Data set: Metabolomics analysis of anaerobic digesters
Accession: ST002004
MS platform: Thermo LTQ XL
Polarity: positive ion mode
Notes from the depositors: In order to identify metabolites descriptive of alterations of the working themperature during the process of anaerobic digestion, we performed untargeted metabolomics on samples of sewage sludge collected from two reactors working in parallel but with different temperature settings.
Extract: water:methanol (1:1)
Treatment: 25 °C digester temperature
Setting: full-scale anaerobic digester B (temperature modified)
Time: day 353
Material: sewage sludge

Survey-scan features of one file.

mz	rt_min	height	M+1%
77.071	15.21	2.2e4	-
294.929	15.22	3.1e4	-
256.951	15.22	1.9e4	-
164.099	15.22	1.6e4	-
200.009	15.22	1.3e4	-
193.143	15.22	1.1e4	-
157.996	15.22	8.0e3	-
98.975	15.24	4.7e4	-
165.965	15.24	2.2e4	-
164.120	15.25	1.3e4	-
158.986	15.27	2.8e4	-
208.990	15.27	1.6e4	-
268.103	15.27	1.1e4	-
146.093	15.28	2.1e4	-
151.096	15.28	1.7e4	-
288.117	15.28	1.2e4	-
99.091	15.28	1.0e4	-
82.970	15.28	8.0e3	-
158.012	15.30	2.7e5	-
213.934	15.30	1.4e4	-
512.930	15.30	9.0e3	-
147.112	15.30	8.0e3	-
180.978	15.31	1.5e5	-
164.106	15.31	8.8e4	-
164.113	15.31	6.9e4	-
200.019	15.31	4.2e4	-
59.060	15.31	4.0e4	-
192.544	15.31	1.2e4	-
167.110	15.31	1.2e4	-
192.052	15.31	1.1e4	-
303.068	15.31	9.2e3	-
217.104	15.31	8.6e3	-
200.031	15.32	1.7e4	-
282.013	15.32	1.2e4	-
262.042	15.32	1.1e4	-
200.996	15.32	8.9e3	-
200.042	15.34	1.9e4	-
139.991	15.34	1.1e4	-
223.010	15.34	1.0e4	-
98.000	15.34	1.0e4	-
256.953	15.34	1.0e4	-
158.012	15.35	2.4e5	-
166.114	15.35	1.8e4	-
201.020	15.35	8.4e3	-
158.986	15.37	2.5e4	-
286.106	15.37	1.3e4	-
243.287	15.37	1.3e4	-
143.994	15.37	1.1e4	-
107.031	15.37	9.8e3	-
287.117	15.38	8.5e4	-
98.975	15.38	3.4e4	-
325.073	15.38	2.1e4	-
458.350	15.38	9.0e3	-
256.950	15.40	2.1e4	-
326.067	15.40	2.0e4	-
474.976	15.40	1.6e4	-
197.955	15.40	1.3e4	-
257.967	15.40	1.0e4	-
309.098	15.40	9.5e3	-
72.879	15.40	7.2e3	-
101.071	15.43	5.2e4	-
105.042	15.43	1.8e4	-
182.991	15.43	9.7e3	-
158.012	15.44	2.4e5	-
176.139	15.44	2.3e4	-
104.992	15.44	1.8e4	-
286.121	15.44	1.2e4	-
99.091	15.44	9.1e3	-
260.957	15.44	7.5e3	-
200.996	15.46	9.2e3	-
200.063	15.46	7.5e3	-
74.096	15.47	1.4e5	-
268.097	15.47	2.2e4	-
77.071	15.47	2.2e4	-
507.329	15.47	1.4e4	-
139.991	15.47	1.3e4	-
165.109	15.49	2.9e5	-
112.895	15.49	2.0e4	-
199.180	15.49	1.1e4	-
82.026	15.49	9.8e3	-
325.070	15.50	1.0e4	-
170.128	15.52	1.7e4	-
168.123	15.52	1.4e4	-
326.067	15.52	1.3e4	-
163.132	15.52	1.0e4	-
232.929	15.52	9.8e3	-
411.322	15.52	9.3e3	-
139.986	15.52	8.2e3	-
164.140	15.55	1.5e4	-
317.989	15.56	1.7e4	-
207.159	15.56	1.3e4	-
131.162	15.56	1.2e4	-
257.968	15.56	1.1e4	-
261.130	15.56	9.0e3	-
217.104	15.56	7.6e3	-
242.284	15.58	5.9e4	-
83.060	15.58	1.1e4	-
436.945	15.58	1.0e4	-
301.984	15.58	8.7e3	-
136.940	15.61	1.2e5	-
118.086	15.61	2.4e4	-
146.099	15.61	1.2e4	-
200.011	15.61	1.1e4	-
391.224	15.61	1.0e4	-
180.994	15.62	1.5e4	-
302.305	15.64	8.5e3	-
286.119	15.65	2.8e4	-
523.302	15.65	1.7e4	-
243.287	15.65	1.5e4	-
200.033	15.65	1.3e4	-
256.951	15.65	1.2e4	-
200.013	15.65	1.2e4	-
256.946	15.65	1.2e4	-
143.994	15.65	9.2e3	-
98.975	15.67	2.3e4	-
268.103	15.67	1.5e4	-
200.042	15.67	1.4e4	-
218.974	15.67	1.1e4	-
305.157	15.67	9.5e3	-
310.092	15.67	9.3e3	-
193.143	15.67	9.3e3	-
330.897	15.67	9.0e3	-
90.525	15.68	1.3e4	-
289.113	15.68	8.7e3	-
74.096	15.69	1.5e5	-
303.068	15.69	9.1e3	-
65.019	15.69	8.9e3	-
567.329	15.69	8.7e3	-
88.075	15.71	1.4e5	-
98.965	15.71	7.3e3	-
165.109	15.72	2.3e5	-
256.946	15.72	1.3e4	-
365.157	15.72	7.6e3	-
112.895	15.74	1.7e4	-
200.032	15.74	1.4e4	-
200.013	15.75	1.0e4	-
155.154	15.75	9.5e3	-
202.056	15.75	9.2e3	-
120.966	15.77	7.5e4	-
256.938	15.77	2.3e4	-
326.067	15.77	1.6e4	-
117.113	15.77	1.4e4	-
164.096	15.77	1.1e4	-
287.117	15.78	7.6e4	-
164.113	15.78	6.5e4	-
286.106	15.78	1.2e4	-
201.020	15.78	9.4e3	-
512.930	15.78	8.2e3	-
195.122	15.78	7.7e3	-
100.112	15.78	7.7e3	-
572.942	15.80	8.9e3	-
222.026	15.80	7.0e3	-
158.012	15.83	1.8e5	-
98.975	15.83	2.8e4	-
60.045	15.83	1.3e4	-
256.949	15.83	9.3e3	-
262.042	15.83	7.5e3	-
200.028	15.84	2.6e4	-
309.098	15.84	8.9e3	-
164.123	15.84	8.7e3	-
124.086	15.86	2.0e4	-
105.042	15.86	1.9e4	-
164.103	15.87	3.0e4	-
158.985	15.87	1.8e4	-
167.110	15.87	1.4e4	-
200.105	15.87	8.2e3	-
277.104	15.87	7.7e3	-
194.688	15.87	7.6e3	-
287.116	15.89	8.4e4	-
183.061	15.89	1.8e4	-
261.130	15.89	1.3e4	-
239.106	15.89	1.1e4	-
166.114	15.90	1.6e4	-
168.122	15.90	1.1e4	-
420.279	15.90	8.3e3	-
309.095	15.90	7.8e3	-
256.955	15.90	7.5e3	-
158.012	15.92	1.9e5	-
98.000	15.92	7.8e3	-
391.284	15.93	1.5e4	-
139.968	15.95	1.1e4	-
200.019	15.96	3.6e4	-
286.120	15.96	1.2e4	-
81.987	15.98	4.1e4	-
124.095	15.98	1.7e4	-
164.121	15.98	1.1e4	-
164.098	15.98	1.0e4	-
90.526	15.98	8.6e3	-
157.998	15.98	8.5e3	-
104.107	16.01	1.6e4	-
287.116	16.02	8.2e4	14
164.106	16.02	6.3e4	-
158.983	16.02	1.7e4	-
60.057	16.02	1.0e4	-
567.328	16.02	9.9e3	-
183.061	16.02	9.6e3	-
167.109	16.02	8.9e3	-
256.947	16.04	1.4e4	-
191.022	16.04	1.1e4	-
158.000	16.04	8.5e3	-
323.955	16.04	8.3e3	-
305.157	16.05	1.1e4	-
158.996	16.07	3.2e5	-
158.012	16.07	2.2e5	-
77.071	16.07	2.1e4	-
114.091	16.07	1.9e4	-
358.368	16.07	9.9e3	-
143.994	16.07	9.9e3	-
223.010	16.07	7.8e3	-
261.130	16.07	7.7e3	-
98.975	16.08	3.0e4	-
306.263	16.08	1.2e4	-
200.014	16.08	1.0e4	-
59.062	16.08	1.0e4	-
435.250	16.10	1.9e4	-
199.180	16.10	1.1e4	-
354.906	16.10	9.3e3	-
158.996	16.11	2.8e5	-
256.951	16.11	1.6e4	-
262.042	16.11	1.1e4	-
114.091	16.13	1.8e4	-
96.921	16.13	1.2e4	-
200.016	16.13	1.2e4	-
81.520	16.13	9.6e3	-
198.950	16.14	1.8e4	-
83.060	16.14	1.1e4	-
59.067	16.14	7.1e3	-
123.091	16.16	3.2e5	-
146.093	16.16	2.3e4	-
180.994	16.16	2.1e4	-
420.280	16.16	8.3e3	-
237.978	16.17	2.0e4	-
80.993	16.17	1.5e4	-
166.966	16.17	8.8e3	-
194.687	16.17	8.5e3	-
289.113	16.17	8.3e3	-
165.109	16.18	2.2e5	-
321.957	16.18	2.3e4	-
117.113	16.18	1.3e4	-
301.983	16.18	7.2e3	-
282.013	16.21	9.5e3	-
164.120	16.23	1.1e4	-
200.019	16.24	3.0e4	-
158.985	16.26	2.1e4	-
326.067	16.26	2.1e4	-
286.107	16.26	1.3e4	-
104.107	16.26	8.0e3	-
243.287	16.27	9.9e3	-
167.110	16.27	9.9e3	-
168.122	16.27	7.8e3	-
158.996	16.29	2.2e5	-
105.042	16.29	1.4e4	-
149.117	16.29	1.1e4	-
157.997	16.29	7.3e3	-
309.099	16.30	1.1e4	-
193.143	16.30	9.6e3	-
118.086	16.32	2.6e4	-
286.120	16.32	2.3e4	-
98.965	16.32	8.6e3	-
105.042	16.33	1.2e4	-
200.032	16.33	8.8e3	-
199.941	16.33	7.8e3	-
81.988	16.35	4.3e4	-
567.328	16.35	1.4e4	-
223.989	16.35	1.2e4	-
227.001	16.35	1.1e4	-
197.955	16.35	1.0e4	-
372.346	16.35	9.9e3	-
80.993	16.35	8.2e3	-
200.030	16.35	7.6e3	-
200.009	16.35	7.4e3	-
279.158	16.36	2.4e4	-
98.975	16.36	1.9e4	-
87.091	16.38	1.5e5	-
455.347	16.38	1.8e4	-
138.938	16.38	1.6e4	-
164.096	16.38	1.1e4	-
165.050	16.38	9.8e3	-
274.274	16.38	9.1e3	-
158.986	16.39	1.9e4	-
159.999	16.39	1.1e4	-
256.947	16.41	1.1e4	-
88.075	16.42	1.3e5	-
164.104	16.42	2.5e4	-
164.121	16.42	1.4e4	-
146.094	16.42	1.4e4	-
356.473	16.42	8.2e3	-
165.109	16.44	2.2e5	-
146.093	16.44	2.1e4	-
184.990	16.44	9.0e3	-
166.966	16.44	8.8e3	-
301.984	16.44	7.4e3	-
74.096	16.45	1.6e5	-
326.067	16.45	1.2e4	-
183.061	16.45	1.0e4	-
200.030	16.45	9.8e3	-
193.142	16.47	9.5e3	-
325.073	16.48	2.4e4	-
155.154	16.48	1.5e4	-
139.988	16.48	1.0e4	-
305.157	16.48	8.5e3	-
391.224	16.48	7.8e3	-
218.996	16.50	2.0e4	-
104.992	16.50	1.8e4	-
286.120	16.50	9.8e3	-
317.989	16.51	1.3e4	-
181.978	16.53	2.5e4	-
77.071	16.53	2.1e4	-
182.991	16.53	1.6e4	-
261.130	16.53	1.0e4	-
139.992	16.53	9.9e3	-
81.988	16.54	4.1e4	-
223.005	16.54	2.9e4	-
164.103	16.54	2.6e4	-
105.042	16.54	1.7e4	-
268.099	16.54	1.0e4	-
81.520	16.56	8.7e3	-
323.954	16.57	9.1e3	-
167.110	16.57	7.9e3	-
130.159	16.60	2.0e5	-
101.071	16.60	6.0e4	-
180.994	16.60	2.4e4	-
183.975	16.60	1.4e4	-
118.086	16.62	1.8e4	-
150.094	16.62	9.0e3	-
479.276	16.63	2.3e4	45
124.095	16.63	1.3e4	-
286.107	16.63	1.2e4	-
60.057	16.63	1.0e4	-
65.019	16.63	1.0e4	-
59.073	16.63	9.2e3	-
202.027	16.65	1.6e4	-
158.984	16.65	1.5e4	-
59.062	16.65	1.4e4	-
80.993	16.65	1.3e4	-
207.993	16.65	1.3e4	-
83.060	16.65	1.1e4	-
262.981	16.65	9.7e3	-
200.032	16.65	8.9e3	-
268.097	16.66	2.2e4	-
237.944	16.66	7.7e3	-
330.336	16.66	7.3e3	-
167.963	16.68	3.8e4	-
200.013	16.68	9.2e3	-
168.123	16.68	7.7e3	-
267.172	16.68	7.4e3	-
98.975	16.69	2.8e4	-
414.321	16.69	2.3e4	-
325.072	16.69	1.4e4	-
256.953	16.69	1.2e4	-
167.110	16.69	8.9e3	-
139.987	16.69	7.2e3	-
146.980	16.71	2.3e4	-
420.280	16.71	9.2e3	-
197.955	16.71	8.7e3	-
163.132	16.71	8.3e3	-
165.109	16.72	2.5e5	-
287.117	16.72	9.0e4	-
74.096	16.74	1.6e5	-
164.117	16.74	2.1e4	-
131.162	16.75	1.5e4	-
372.347	16.75	8.4e3	-
164.106	16.77	1.0e5	-
200.019	16.77	3.4e4	-
225.002	16.77	1.8e4	-
166.114	16.77	1.7e4	-
286.106	16.77	1.6e4	-
286.122	16.77	1.3e4	-
96.921	16.77	1.0e4	-
90.525	16.77	9.0e3	-
158.996	16.78	2.1e5	-
165.965	16.78	5.8e4	-
112.896	16.78	2.1e4	-
139.990	16.78	1.1e4	-
306.264	16.78	9.1e3	-
463.302	16.80	2.4e4	-
164.140	16.80	1.2e4	-
288.118	16.80	1.1e4	-
194.688	16.80	9.6e3	-
200.018	16.81	2.2e4	-
164.125	16.81	8.3e3	-
181.028	16.82	3.8e5	-
164.080	16.82	1.2e4	-
185.974	16.82	1.1e4	-
199.180	16.82	1.1e4	-
182.947	16.82	1.0e4	-
166.966	16.84	1.0e4	-
411.321	16.84	9.3e3	-
208.990	16.85	3.9e4	-
184.990	16.85	1.1e4	-
546.399	16.85	9.3e3	-
464.306	16.85	7.8e3	-
289.113	16.85	7.4e3	-
146.094	16.87	8.9e3	-
358.368	16.88	1.2e4	-
168.123	16.90	1.0e4	-
139.968	16.90	1.0e4	-
200.013	16.90	8.8e3	-
237.979	16.91	2.2e4	-
268.098	16.91	2.1e4	-
